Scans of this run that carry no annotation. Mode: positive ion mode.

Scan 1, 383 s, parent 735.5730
mass/charge   Intensity
    119.946          12
    125.001          30
    184.073         100
    202.012          11
    396.993          13
    407.109          15
    431.955          13
    435.964          11
    443.856          12
    468.780          13
    517.133          10
    523.672          11
    548.771          15
    550.995          10
    562.099          10
    589.004          12
    599.179          12
    691.088          11

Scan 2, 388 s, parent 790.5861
mass/charge   Intensity
     99.081          12
    115.074          12
    117.086          24
    118.095          10
    133.084          12
    175.130          10
    183.824          10
    184.072         100
    185.075          10
    252.158          16
    352.280          10
    399.897          10
    448.984          10
    605.546          18
    621.091          11
    693.959          11
    730.965          10
    770.923          11

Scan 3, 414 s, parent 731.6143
mass/charge   Intensity
     81.069          13
     86.101          13
     98.978          11
    113.097          13
    125.008          14
    163.027          12
    184.071         100
    188.992          13
    239.232          11
    247.239          12
    339.299          12
    401.262          12
    407.012          14
    468.207          15
    497.341          13
    510.980          12
    589.558          14
    590.546          12

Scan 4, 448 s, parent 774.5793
mass/charge   Intensity
     81.069          10
    119.085          11
    133.093          10
    173.042           9
    184.072         100
    254.123          12
    265.270           9
    337.015           9
    359.149           9
    370.344          10
    408.032           9
    449.292           9
    511.934          13
    604.568           9
    631.565          19
    736.479          12
    740.342           9
    772.537          20

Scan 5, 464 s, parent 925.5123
mass/charge   Intensity
    158.020          11
    184.075          10
    189.090          10
    286.988          16
    313.282          13
    337.273          26
    343.103          11
    421.374          11
    458.277          11
    478.322          12
    533.548          12
    569.229          11
    697.263          11
    750.501          11
    820.515          11
    922.006         100
    922.128          16
    923.015          25

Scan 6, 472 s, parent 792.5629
mass/charge   Intensity
    120.960           5
    168.107           7
    175.167           6
    184.073         100
    185.072          14
    186.076          11
    198.971           6
    267.268           6
    352.281           5
    461.274           6
    605.548          10
    606.556          11
    607.555           6
    623.504           5
    651.587           5
    653.542           8
    788.617           8
    790.620           6

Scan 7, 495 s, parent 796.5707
mass/charge   Intensity
     86.095          13
    125.001          10
    146.984           9
    184.074         100
    195.000          12
    198.972           9
    254.211          11
    341.300          10
    600.566          10
    607.560          11
    616.478          10
    651.528          13
    652.535          10
    653.545          15
    722.472          10
    737.468          13
    768.613          10
    796.567          15

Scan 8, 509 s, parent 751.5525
mass/charge   Intensity
    101.068          11
    107.086          11
    145.075          11
    184.071         100
    185.074          17
    191.173          13
    204.082          12
    240.232          11
    264.264          15
    332.124          12
    570.519          11
    578.526          16
    580.539          14
    606.555          21
    613.555          14
    648.638          15
    697.483          12
    749.570          14

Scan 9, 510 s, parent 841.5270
mass/charge   Intensity
     86.094          16
    121.098          13
    144.140          14
    146.979          13
    164.034          13
    184.073         100
    185.073          16
    205.092          16
    504.343          15
    577.509          18
    578.531          21
    579.539          18
    659.587          18
    688.316          13
    723.495          26
    782.564          23
    783.570          25
    839.661          15

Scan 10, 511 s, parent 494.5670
mass/charge   Intensity
    180.965          13
    184.075           9
    193.080          16
    208.066           7
    215.930          10
    268.967           8
    270.976          12
    282.740           8
    291.169           9
    321.245          16
    321.299           9
    363.168          12
    420.260           7
    449.300           7
    460.795          14
    492.322          10
    492.547          16
    494.566         100

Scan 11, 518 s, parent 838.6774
mass/charge   Intensity
    153.124          11
    184.072         100
    204.084          14
    282.280          11
    575.504          13
    576.508          16
    580.542          11
    599.513          11
    606.539          12
    655.618          10
    723.488          13
    778.599          10
    779.630          14
    780.622          12
    782.567          38
    783.568          16
    835.617          18
    836.673          12

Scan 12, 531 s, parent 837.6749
mass/charge   Intensity
    104.106           7
    184.072         100
    185.076          12
    208.074           7
    264.269           8
    283.014           7
    317.069           8
    575.512          11
    577.514          15
    578.531          16
    654.564           7
    723.492           9
    776.589           7
    778.591           9
    782.565          15
    833.688           9
    835.536          10
    835.646           8

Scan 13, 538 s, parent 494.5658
mass/charge   Intensity
    184.070          10
    195.041          10
    242.298           8
    243.286          13
    270.270           9
    270.312           9
    271.117           6
    282.317           9
    289.763           8
    307.103           7
    318.285           8
    323.798           6
    335.208           9
    441.815          10
    447.117           7
    492.398           8
    492.536           8
    494.567         100

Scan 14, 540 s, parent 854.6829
mass/charge   Intensity
    146.980          11
    184.073         100
    192.112          12
    205.089          14
    242.803          11
    288.987          12
    577.515          11
    602.512          16
    669.531          11
    670.615          15
    673.527          17
    742.545          18
    783.586          13
    792.586          13
    794.596          16
    795.670          15
    799.117          12
    854.679          23

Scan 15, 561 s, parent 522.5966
mass/charge   Intensity
    105.070           7
    109.099           5
    115.074           5
    184.072           5
    251.083           6
    252.879           4
    257.145           5
    260.943           5
    270.280           6
    272.326           4
    282.279           7
    297.159           5
    306.205           5
    381.326           6
    437.139           6
    475.141           5
    520.577           5
    522.596         100

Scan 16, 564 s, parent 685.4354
mass/charge   Intensity
    117.091          12
    133.089          10
    151.089           9
    151.115          10
    170.056          14
    184.073          19
    205.112          10
    226.032          10
    264.264          11
    272.917           9
    301.289          11
    320.206          10
    464.434          10
    517.278          12
    549.479          12
    553.438          10
    664.460          10
    685.435         100

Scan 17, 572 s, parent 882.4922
mass/charge   Intensity
     89.104          19
    184.073          51
    184.882          17
    196.133          15
    217.067          16
    283.013          25
    305.978         100
    306.979          24
    340.290          19
    575.520          16
    589.496          16
    600.488          15
    603.536          54
    697.619          16
    739.573          20
    756.542          18
    787.264          15
    878.756          16

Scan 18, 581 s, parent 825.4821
mass/charge   Intensity
     86.099           9
    166.094          10
    177.815           9
    184.072         100
    184.116          13
    227.124           9
    262.042           9
    264.270          15
    305.981          57
    306.983          13
    454.536           9
    510.168           9
    630.613          15
    648.471          12
    763.469          11
    765.478           9
    810.622           9
    821.586           8

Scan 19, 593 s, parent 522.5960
mass/charge   Intensity
    137.130           2
    182.189           2
    184.071           3
    186.863           2
    189.862           2
    214.186           2
    230.287           2
    270.277           2
    270.316           4
    271.317           2
    351.229           2
    381.321           2
    388.664           2
    471.745           2
    481.277           2
    481.431           2
    520.579           2
    522.596         100

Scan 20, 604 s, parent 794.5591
mass/charge   Intensity
     86.093          19
    146.980          36
    184.072         100
    195.000          23
    203.138          14
    214.084          14
    246.097          15
    481.837          14
    542.497          29
    605.547          33
    606.551          17
    607.562          16
    653.557          20
    666.487          15
    725.558          36
    737.502          14
    764.507          14
    780.537          17

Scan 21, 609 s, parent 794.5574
mass/charge   Intensity
     86.094          14
    146.982          16
    164.006          17
    172.130          14
    184.073         100
    195.001          17
    266.249          14
    543.491          19
    626.523          17
    651.524          31
    666.483          15
    668.475          16
    675.628          14
    725.557          37
    726.550          16
    748.517          14
    783.569          18
    791.600          19

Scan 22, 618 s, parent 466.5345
mass/charge   Intensity
    181.139           4
    184.885           4
    198.891           4
    214.250           3
    228.279           4
    240.266           3
    242.279           7
    243.288           4
    280.299           4
    289.086           4
    323.140           3
    324.292           4
    425.190           3
    430.795           4
    455.274           4
    464.430           3
    464.521           3
    466.534         100

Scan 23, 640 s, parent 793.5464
mass/charge   Intensity
    164.014          16
    165.108          14
    184.073         100
    185.076          18
    216.132          14
    520.421          14
    543.492          14
    606.563          15
    617.522          18
    649.513          14
    650.521          14
    651.518          16
    666.485          20
    725.557          36
    748.506          17
    749.506          17
    789.663          20
    791.635          20

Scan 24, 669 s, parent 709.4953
mass/charge   Intensity
    115.069          17
    120.962          14
    184.076          22
    184.102          14
    198.986          15
    219.125          15
    296.227          13
    299.342          12
    357.147          12
    379.803          12
    449.270          13
    571.469          13
    613.234          14
    641.510         100
    642.521          30
    643.085          14
    668.249          14
    707.638          12

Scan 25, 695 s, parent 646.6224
mass/charge   Intensity
     90.977          12
    109.068          12
    162.054          13
    233.028          15
    252.270          12
    262.252          45
    264.269         100
    265.272          18
    282.317          15
    284.277          14
    402.003          12
    423.993          12
    438.286          12
    459.167          14
    529.542          14
    644.560          16
    644.608          16
    646.625          24

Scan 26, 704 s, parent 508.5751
mass/charge   Intensity
     91.049           7
    107.966           8
    176.064           9
    184.887           7
    254.289           7
    256.262          23
    257.272           8
    265.908           7
    282.149           8
    282.316          12
    283.258           7
    294.314           7
    391.042           8
    406.414           7
    464.515           9
    469.378          11
    492.541           9
    508.579         100

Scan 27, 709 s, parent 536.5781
mass/charge   Intensity
    111.115          10
    125.088          14
    147.066          13
    189.028          10
    244.106          11
    254.288          17
    256.257          10
    269.298          11
    275.007          11
    282.279          66
    283.279          20
    284.287          20
    300.303          17
    301.076          12
    378.164          11
    467.255          12
    492.558          15
    536.575         100

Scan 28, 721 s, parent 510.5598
mass/charge   Intensity
     97.103           9
    104.007           8
    163.202           7
    187.032          12
    195.972           8
    204.057          12
    254.285          14
    256.262          32
    265.908           9
    282.314          21
    342.857          10
    351.177           8
    473.011           9
    492.551           8
    507.567           8
    508.581         100
    508.661          17
    510.563          34

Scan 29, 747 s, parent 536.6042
mass/charge   Intensity
    102.091          33
    134.012          30
    147.009          34
    182.183          30
    184.893          32
    195.974          30
    233.020          30
    254.283          31
    270.310          34
    282.278         100
    282.310          59
    283.280          51
    284.293          48
    290.781          30
    492.547          61
    492.596          31
    520.541          30
    534.553          31

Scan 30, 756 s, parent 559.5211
mass/charge   Intensity
     90.971          11
    136.914          11
    158.960          14
    162.050          13
    162.998          14
    168.977          11
    176.060          17
    218.914          16
    226.952          20
    230.983          17
    239.983          13
    279.196          15
    424.252          14
    448.206          16
    455.346          14
    472.523          11
    478.979          11
    559.518         100

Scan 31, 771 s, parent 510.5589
mass/charge   Intensity
    104.007          13
    129.119          12
    162.049          13
    169.196          14
    176.057          14
    254.279          34
    256.305          13
    282.314          30
    283.334          17
    301.802          13
    311.121          15
    450.973          12
    456.949          13
    464.521          16
    492.551          12
    504.329          14
    508.580          96
    510.556         100

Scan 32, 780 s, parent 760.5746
mass/charge   Intensity
     92.993           6
    101.069          11
    148.034           6
    154.110           7
    184.070         100
    185.076          11
    313.143           8
    416.784           7
    430.928           8
    532.498           7
    594.958           7
    645.523           9
    669.422           7
    743.157           7
    756.535          10
    757.586          11
    758.566          24
    760.578          47

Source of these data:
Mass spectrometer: maXis
Study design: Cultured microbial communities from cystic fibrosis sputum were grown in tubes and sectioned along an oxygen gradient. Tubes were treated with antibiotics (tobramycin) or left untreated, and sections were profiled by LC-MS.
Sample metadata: run type: blank
Title: 3D WinCF Tubes
